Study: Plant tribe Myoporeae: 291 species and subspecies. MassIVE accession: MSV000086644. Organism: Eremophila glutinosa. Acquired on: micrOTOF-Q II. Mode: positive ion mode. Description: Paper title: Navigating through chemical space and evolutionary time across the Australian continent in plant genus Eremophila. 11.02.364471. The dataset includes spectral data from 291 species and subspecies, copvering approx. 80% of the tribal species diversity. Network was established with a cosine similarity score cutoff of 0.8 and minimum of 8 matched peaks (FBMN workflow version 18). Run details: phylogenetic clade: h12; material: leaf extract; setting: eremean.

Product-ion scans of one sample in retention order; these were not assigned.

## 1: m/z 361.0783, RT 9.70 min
107.048 20
168.002 8
179.032 34
180.038 8
183.030 100
184.032 9
197.062 6
213.072 4
225.038 6
241.047 39
242.051 6
245.081 49
246.080 10
258.051 9
273.075 73
274.076 15
286.047 15
301.073 19
302.068 4
319.088 9
346.063 9

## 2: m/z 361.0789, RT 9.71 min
107.049 14
119.048 4
168.009 7
179.036 28
180.043 4
183.030 100
184.030 7
225.040 6
241.051 35
242.053 5
245.080 62
246.083 10
258.051 7
273.075 70
274.079 15
286.048 14
301.072 28
302.074 6
319.087 7

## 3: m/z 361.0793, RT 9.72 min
107.049 13
168.005 7
179.035 36
183.029 100
184.034 8
225.039 6
241.050 38
242.055 5
245.081 59
246.083 9
258.056 5
273.076 66
274.078 13
286.047 14
301.070 29
302.073 8
319.081 7

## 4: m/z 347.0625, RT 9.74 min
332.053 100
333.054 16

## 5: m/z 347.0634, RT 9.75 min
332.054 100
333.058 20
334.056 4

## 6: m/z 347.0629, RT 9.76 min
332.052 100
333.057 17

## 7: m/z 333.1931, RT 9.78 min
81.070 11
93.070 10
95.084 9
105.069 10
107.051 12
107.080 9
149.022 49
150.025 23
153.018 100
154.021 19
159.114 15
187.111 13
215.070 73
216.072 36
243.064 58
244.068 31
271.064 18
272.068 28
316.057 65
317.058 68
318.071 9
331.088 31

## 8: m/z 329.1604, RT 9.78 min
107.051 16
135.045 6
149.023 54
153.018 100
154.023 5
195.028 8
215.072 69
216.076 6
243.065 86
244.071 8
271.060 39
289.069 6
301.028 6
316.058 78
317.059 8

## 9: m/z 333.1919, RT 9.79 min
93.069 17
95.085 21
107.049 20
119.083 15
121.096 12
145.101 14
149.023 47
150.026 16
151.039 14
153.018 100
154.024 14
173.093 12
215.069 66
216.075 21
243.065 73
244.066 37
271.060 23
272.063 20
289.071 13
316.054 67
317.058 49
331.080 38

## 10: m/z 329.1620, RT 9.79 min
107.048 19
121.025 4
121.061 4
149.023 69
153.019 90
159.088 4
167.038 5
195.030 8
215.071 100
216.080 7
243.063 98
244.063 11
271.061 46
272.059 5
289.071 8
301.030 5
316.056 75
317.056 14

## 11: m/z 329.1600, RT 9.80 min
93.073 5
105.069 4
107.049 27
119.054 8
149.023 46
149.091 4
153.019 100
154.024 9
167.032 6
195.026 8
215.070 65
216.075 6
243.066 68
244.063 8
271.059 34
289.071 6
316.058 55
317.064 7

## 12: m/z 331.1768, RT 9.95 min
81.066 15
93.068 20
95.048 34
105.071 25
119.086 20
121.066 16
147.118 23
157.100 29
175.110 27
185.096 26
203.109 15
213.128 18
243.066 20
273.040 41
281.045 24
297.039 22
298.044 97
299.056 19
301.044 17
315.048 82
316.058 100
317.061 24

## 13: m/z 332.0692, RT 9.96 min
81.069 7
93.069 6
95.049 6
121.065 6
157.101 8
161.093 5
185.097 6
253.048 5
270.055 10
273.039 44
274.044 9
281.043 28
282.049 7
286.046 5
297.036 15
298.047 79
299.052 17
301.035 32
302.035 8
315.050 71
316.057 100
317.060 19

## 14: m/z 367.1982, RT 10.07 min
93.068 34
95.048 32
105.071 35
107.084 35
109.064 51
119.087 37
121.065 30
135.081 38
147.118 36
157.100 53
159.114 31
161.095 61
175.110 88
185.098 36
185.129 29
189.093 33
203.108 100
211.112 65
229.118 50
267.174 30
295.169 79
313.177 53

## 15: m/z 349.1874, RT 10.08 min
81.069 36
93.069 44
95.048 53
105.070 49
107.085 36
109.064 39
119.087 47
135.079 51
143.087 37
145.100 59
147.116 52
157.100 67
159.116 42
161.096 70
175.112 71
183.115 39
185.097 45
185.132 35
189.091 41
203.106 100
211.113 87
229.121 43

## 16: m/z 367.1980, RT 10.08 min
93.070 41
105.070 34
107.086 38
109.064 52
119.087 36
121.064 31
135.078 36
137.095 30
145.095 31
147.119 43
157.101 65
159.118 36
161.096 53
175.111 100
185.098 51
203.109 82
211.114 86
229.122 63
267.176 33
295.168 74
296.169 30
313.180 32

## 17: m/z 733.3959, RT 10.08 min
295.168 4
313.180 14
331.189 15
349.201 100
350.205 19
351.206 4
367.213 7

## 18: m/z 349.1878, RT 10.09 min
81.070 40
93.069 38
95.050 46
105.071 50
107.086 39
109.064 31
119.085 41
121.064 42
131.085 31
135.080 39
147.080 37
147.116 60
157.100 56
159.117 32
161.097 54
175.110 67
185.093 47
189.092 37
203.108 98
211.112 100
229.121 42
295.170 47

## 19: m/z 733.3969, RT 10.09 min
313.179 10
331.191 12
349.199 100
350.204 19
367.212 8

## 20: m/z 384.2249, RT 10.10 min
81.068 20
119.086 22
147.114 33
157.101 33
161.093 29
163.112 25
175.114 50
185.098 31
187.112 19
189.090 21
203.106 66
211.112 51
229.119 29
255.175 20
267.173 28
285.193 19
295.173 100
296.173 33
313.177 64
314.183 31
331.188 41
349.201 18

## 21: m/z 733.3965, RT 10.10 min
295.173 5
313.180 10
331.188 15
349.200 100
350.204 20
367.215 8

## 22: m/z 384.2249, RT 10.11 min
93.068 19
109.065 26
137.096 18
147.118 18
157.106 16
159.119 17
161.097 21
175.112 42
185.094 30
189.098 24
193.117 17
203.105 74
211.113 43
221.117 20
229.121 35
267.177 24
285.190 23
295.168 100
296.175 22
313.179 71
331.187 37
349.222 17

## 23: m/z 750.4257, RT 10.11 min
313.178 5
331.189 6
349.199 100
350.204 18
367.210 48
368.210 11
384.231 9

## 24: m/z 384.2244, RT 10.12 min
81.068 14
119.082 15
147.118 29
157.102 14
161.099 19
175.112 37
185.093 22
189.088 24
203.107 54
204.112 14
211.112 30
221.118 16
229.123 24
267.174 21
273.152 14
285.183 18
295.167 100
296.172 20
313.179 81
314.184 14
331.190 46
349.201 16

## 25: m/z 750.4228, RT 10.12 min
313.177 5
331.199 5
349.201 100
350.205 18
351.204 4
367.212 43
368.216 12
384.237 12

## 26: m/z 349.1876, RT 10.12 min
81.071 53
95.049 45
95.086 32
105.069 43
107.086 52
109.067 32
119.085 54
121.064 50
135.080 51
145.100 49
147.079 34
147.117 60
157.101 80
159.115 53
161.096 65
175.112 100
185.097 55
189.091 51
203.106 89
211.113 95
229.123 58
295.168 52

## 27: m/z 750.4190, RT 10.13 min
331.187 7
349.199 100
350.203 29
351.206 5
367.210 64
368.216 13
384.240 12

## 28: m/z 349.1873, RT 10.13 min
93.068 50
95.049 55
105.069 50
107.085 32
109.065 32
119.088 36
121.067 39
135.083 33
145.066 36
145.100 38
147.080 38
147.116 52
157.103 61
159.117 33
161.095 52
175.111 87
185.098 48
189.092 40
203.105 100
211.111 78
229.127 43
295.169 44

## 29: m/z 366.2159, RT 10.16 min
81.069 30
93.069 38
95.048 37
95.086 28
107.086 46
119.086 31
121.065 34
135.082 50
145.101 32
147.117 42
157.098 62
159.120 28
161.096 36
175.112 90
185.097 33
203.107 100
211.112 55
229.126 39
267.172 40
277.155 29
295.168 77
313.181 57

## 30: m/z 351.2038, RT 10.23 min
67.054 20
81.068 24
83.048 18
93.069 34
95.048 100
95.086 33
105.069 24
107.085 35
109.101 37
117.069 25
121.063 21
135.081 27
149.130 17
157.107 28
159.116 50
163.076 24
175.107 19
177.126 30
185.093 30
203.109 46
269.186 26
297.183 18

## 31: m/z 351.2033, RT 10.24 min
81.070 25
91.057 20
93.070 34
95.049 100
95.086 30
105.071 23
107.085 24
109.101 29
117.071 21
121.065 22
131.085 25
135.080 27
147.115 19
149.133 23
157.100 43
159.117 37
175.111 27
177.131 21
185.095 27
203.106 41
269.190 22
297.179 31

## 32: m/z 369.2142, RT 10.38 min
81.069 24
93.070 21
107.086 19
119.086 19
121.102 20
139.112 22
147.115 20
157.099 30
159.116 41
161.096 19
163.076 22
175.110 41
177.127 44
185.096 19
203.106 47
213.126 69
231.139 22
251.177 18
269.190 28
287.199 25
297.183 100
315.195 49

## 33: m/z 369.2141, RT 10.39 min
81.069 26
93.071 24
95.085 27
119.086 24
133.102 23
145.101 23
147.115 23
157.103 26
159.118 48
161.096 23
163.109 31
175.112 47
177.128 45
185.098 27
203.105 50
213.127 69
231.137 32
269.189 36
279.174 23
297.185 100
298.190 30
315.198 45

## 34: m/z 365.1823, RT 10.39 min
81.070 35
93.069 26
95.085 26
105.071 28
107.086 84
133.103 100
135.080 42
145.102 28
147.080 26
149.098 32
157.102 38
161.059 52
173.096 46
175.114 84
187.115 54
191.108 31
201.090 25
203.106 32
241.159 36
265.164 28
283.168 88
311.163 34

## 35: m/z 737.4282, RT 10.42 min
297.184 11
315.193 16
333.205 18
334.209 5
351.217 100
352.216 29
369.228 68
370.233 14

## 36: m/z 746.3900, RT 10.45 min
311.160 8
329.175 19
330.166 5
345.167 7
347.187 53
348.190 9
351.210 7
363.178 9
365.195 100
366.200 18
367.196 5
369.228 6
382.218 12

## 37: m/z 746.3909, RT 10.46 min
311.166 5
329.172 24
345.170 5
347.184 49
348.192 11
351.208 6
363.179 7
365.196 100
366.198 22
382.224 11

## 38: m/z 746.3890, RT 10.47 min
311.161 5
329.172 19
347.184 44
348.187 9
363.179 7
365.196 100
366.201 17
382.221 14
383.226 4

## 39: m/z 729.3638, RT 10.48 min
175.111 5
283.167 5
285.184 8
301.182 7
303.198 10
311.165 19
319.189 6
329.177 64
330.180 15
331.182 4
333.206 8
347.185 100
348.187 20
349.197 7
351.217 11
365.196 60
366.194 14
368.239 4

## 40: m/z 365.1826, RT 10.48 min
93.071 27
95.086 22
105.070 28
107.086 81
121.064 26
121.102 22
133.100 85
135.080 32
145.101 28
147.079 26
147.116 28
149.097 34
157.101 31
161.064 31
173.097 37
175.112 100
187.112 61
191.107 27
241.158 33
265.157 29
283.169 72
311.162 33

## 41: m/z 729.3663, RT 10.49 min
175.113 5
285.186 10
301.182 8
303.196 9
311.162 17
319.193 4
329.174 72
330.177 16
331.190 4
333.213 4
347.185 100
348.186 25
349.192 5
351.217 7
365.195 51
366.197 12

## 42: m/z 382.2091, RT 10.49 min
107.086 33
121.063 23
121.101 24
133.100 51
135.082 28
145.101 23
147.082 23
149.095 27
161.060 26
173.097 28
175.111 100
187.114 43
241.154 26
259.167 22
265.160 24
283.170 91
284.170 30
285.185 61
293.149 25
301.179 34
311.165 61
329.174 44

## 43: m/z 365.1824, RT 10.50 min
93.069 37
95.086 28
105.069 34
107.086 95
121.065 32
133.101 89
135.080 39
145.100 31
147.082 26
149.096 35
157.101 36
159.119 28
161.059 41
173.097 43
175.112 100
187.112 58
191.106 27
241.159 37
255.175 26
265.158 37
283.168 92
311.164 28

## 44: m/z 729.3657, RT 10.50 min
175.111 4
179.069 6
285.187 8
301.180 7
303.193 10
311.162 12
329.174 74
330.178 16
333.205 4
347.184 100
348.191 19
365.195 53
366.198 14

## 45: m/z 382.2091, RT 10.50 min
107.085 37
119.086 21
133.103 34
135.083 24
145.099 21
149.096 23
159.111 21
175.113 100
176.117 27
179.070 30
187.111 49
191.107 29
241.155 32
265.157 32
269.151 22
283.169 86
284.173 21
285.185 25
301.184 19
311.160 59
312.168 22
329.172 54

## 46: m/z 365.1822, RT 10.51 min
93.070 23
95.086 22
105.070 27
107.086 56
121.065 26
121.099 21
133.101 67
135.082 28
145.100 25
147.115 20
157.100 32
159.117 23
161.059 35
173.098 31
175.112 100
187.113 42
191.107 26
241.158 29
265.156 28
269.153 22
283.169 63
311.163 23

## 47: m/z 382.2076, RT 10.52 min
107.087 34
133.105 46
135.081 25
147.114 27
149.095 24
161.063 25
175.111 100
177.127 25
179.071 25
187.111 48
191.108 28
193.125 24
255.170 33
265.159 37
269.153 37
283.169 92
284.172 28
285.182 27
293.153 23
301.181 24
311.164 73
329.173 58

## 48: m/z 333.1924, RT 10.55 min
79.056 23
81.069 45
91.053 22
93.070 54
95.086 47
105.070 36
107.085 100
119.086 68
121.063 23
121.104 35
131.085 34
133.101 23
135.082 24
145.099 48
147.081 67
159.118 50
165.090 42
171.119 40
175.112 26
185.131 24
195.115 28
227.175 40

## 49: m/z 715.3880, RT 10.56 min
205.122 9
269.188 5
277.224 5
285.180 6
287.193 5
297.194 7
311.157 5
315.195 53
316.203 5
317.180 9
318.210 5
329.170 16
330.176 7
333.203 100
334.213 16
335.179 19
347.189 24
348.178 9
351.227 14
352.215 10
365.191 11
368.247 5

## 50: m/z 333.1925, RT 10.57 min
81.068 46
93.071 49
95.085 68
105.069 63
107.086 100
119.085 89
121.101 40
131.084 31
133.103 43
135.083 37
145.102 46
147.080 60
149.058 43
149.092 27
159.116 62
171.117 33
175.110 39
187.115 33
195.117 29
205.125 30
213.126 27
227.177 28

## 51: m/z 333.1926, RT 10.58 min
79.053 30
81.069 35
91.054 27
93.071 42
95.086 62
105.069 52
107.085 100
119.086 78
121.101 30
131.085 26
133.102 32
135.079 22
145.101 24
147.080 32
149.061 28
157.099 24
159.118 54
165.089 29
187.111 35
205.121 27
213.128 27
269.190 25

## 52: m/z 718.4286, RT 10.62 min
279.199 5
297.183 5
315.192 12
316.197 9
333.206 100
334.207 24
335.202 7
351.210 17
352.217 5
368.256 7

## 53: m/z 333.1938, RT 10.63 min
79.055 27
81.070 45
91.056 21
93.070 45
95.086 54
105.070 52
107.085 100
119.087 66
121.063 20
121.101 32
131.086 20
133.101 32
135.081 21
145.102 36
147.082 31
149.060 21
157.102 26
159.117 45
165.089 36
171.118 30
187.112 29
227.183 25

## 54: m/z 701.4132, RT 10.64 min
111.084 7
191.102 5
205.137 9
236.175 7
261.186 5
279.190 5
287.200 9
297.183 21
297.241 7
305.181 5
315.192 60
316.201 14
317.181 8
333.207 100
334.203 20
335.189 14
336.226 7
337.191 7
351.224 9
605.229 5

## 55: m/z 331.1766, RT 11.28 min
79.055 42
81.071 53
93.070 62
95.049 33
105.070 44
107.087 43
109.066 31
119.087 59
121.101 43
131.086 31
143.086 46
145.100 41
147.082 35
147.116 33
157.101 100
159.117 41
161.096 36
173.094 38
175.110 41
185.095 42
185.132 30
203.104 46

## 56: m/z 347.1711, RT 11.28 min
81.070 40
91.053 31
93.070 54
105.070 76
107.086 45
109.063 33
119.085 48
121.065 33
131.084 37
135.080 58
143.084 28
145.101 97
147.117 54
157.100 81
159.118 33
173.099 100
175.110 67
185.098 35
191.106 36
201.092 37
201.123 32
203.106 48

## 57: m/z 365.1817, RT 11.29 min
81.069 36
93.070 45
95.049 32
105.069 36
107.086 36
109.064 34
109.101 30
119.085 29
121.063 29
135.081 35
145.101 64
147.116 70
157.101 53
159.117 32
161.058 47
173.097 81
175.110 100
185.094 32
191.109 71
201.091 38
203.106 34
283.171 63

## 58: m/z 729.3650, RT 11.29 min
175.112 4
283.168 7
301.180 18
302.183 5
311.163 41
312.167 7
319.188 5
329.174 100
330.177 22
347.184 96
348.188 19
365.195 21
366.198 5

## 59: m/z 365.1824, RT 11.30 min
81.070 43
93.070 51
95.050 28
105.071 35
107.085 33
109.064 53
119.086 50
121.065 33
131.086 48
135.044 27
135.080 43
145.100 59
147.116 75
157.100 63
161.061 37
173.096 100
175.111 93
191.106 89
201.097 34
203.108 36
265.158 29
283.170 63

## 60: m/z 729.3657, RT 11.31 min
175.112 4
283.169 7
301.179 18
311.163 36
312.166 7
319.189 4
329.174 100
330.178 20
347.185 87
348.188 18
365.196 19
366.199 4

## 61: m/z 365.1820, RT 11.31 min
81.070 28
93.070 38
105.070 47
107.086 37
119.086 30
121.064 27
121.102 25
131.086 30
135.080 54
145.100 77
147.115 55
157.102 47
159.118 26
161.061 37
161.093 30
173.096 100
175.111 100
191.106 91
201.090 55
203.107 27
265.159 31
283.168 75

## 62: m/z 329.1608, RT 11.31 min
81.071 59
91.055 57
93.070 93
95.048 43
105.070 94
107.086 57
109.062 59
119.084 71
121.065 48
131.087 56
135.079 60
143.085 41
145.103 76
147.118 66
149.097 39
157.102 100
159.118 44
173.095 70
175.113 76
185.096 41
185.132 48
203.106 42

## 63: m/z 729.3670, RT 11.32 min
283.170 7
301.180 16
302.181 4
311.164 37
312.166 8
329.174 100
330.178 20
347.184 89
348.187 18
365.195 19
366.200 4
